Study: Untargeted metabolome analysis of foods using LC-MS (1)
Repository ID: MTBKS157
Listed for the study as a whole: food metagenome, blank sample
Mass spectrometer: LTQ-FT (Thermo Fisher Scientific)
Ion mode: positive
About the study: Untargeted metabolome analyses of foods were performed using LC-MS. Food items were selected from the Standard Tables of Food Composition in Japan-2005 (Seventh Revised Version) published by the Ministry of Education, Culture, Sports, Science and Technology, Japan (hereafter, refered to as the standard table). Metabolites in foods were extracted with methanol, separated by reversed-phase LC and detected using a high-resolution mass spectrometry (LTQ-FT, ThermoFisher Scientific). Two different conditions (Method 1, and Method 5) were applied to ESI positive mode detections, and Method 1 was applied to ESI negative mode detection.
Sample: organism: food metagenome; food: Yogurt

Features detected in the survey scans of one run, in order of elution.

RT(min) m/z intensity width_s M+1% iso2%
52.00 772.762 4.8e6 26 132 -
52.00 1158.642 4.7e6 26 128 -
52.00 1167.155 1.1e6 26 131 -
52.17 1198.322 4.8e5 24 222 -
52.52 1347.731 1.4e6 14 - -
52.52 1011.050 1.4e6 23 15 -
52.52 1347.431 1.2e6 23 - -
52.52 1348.026 1.2e6 23 - -
52.52 1010.800 1.1e6 23 100 -
52.52 1011.551 7.3e5 23 - -
52.52 1010.550 5.5e5 23 - -
52.52 1353.404 4.3e5 23 - -
52.63 1114.101 3.4e5 17 71 -
52.72 949.523 4.0e6 19 10 -
52.72 949.272 3.4e6 21 86 -
52.72 1265.034 1.7e6 21 230 -
52.72 950.023 1.7e6 21 - -
52.72 949.021 1.5e6 21 - -
52.72 1270.714 4.6e5 21 204 -
53.10 1109.277 5.6e5 14 228 -
53.34 1017.803 3.3e5 24 14 -
53.43 524.281 1.7e6 19 58 -
53.43 1047.555 1.5e6 19 59 24
53.51 932.197 6.7e5 22 162 -
53.74 1067.831 3.5e6 21 16 -
53.74 1067.579 2.9e6 21 102 -
53.74 1068.334 2.1e6 21 5 -
53.74 1067.327 1.2e6 21 - -
53.74 1072.089 3.4e5 21 65 -
53.78 1423.478 1.1e6 20 - -
53.78 957.022 6.0e5 20 12 -
53.78 956.770 5.1e5 20 94 -
54.19 1007.050 6.6e6 22 15 -
54.19 1342.401 5.9e6 22 - -
54.19 1006.801 5.5e6 22 97 -
54.19 1342.099 5.1e6 22 - -
54.19 1342.705 4.9e6 22 - -
54.19 1007.550 3.6e6 22 4 -
54.19 1006.551 2.5e6 22 - -
54.19 1348.079 1.5e6 24 - -
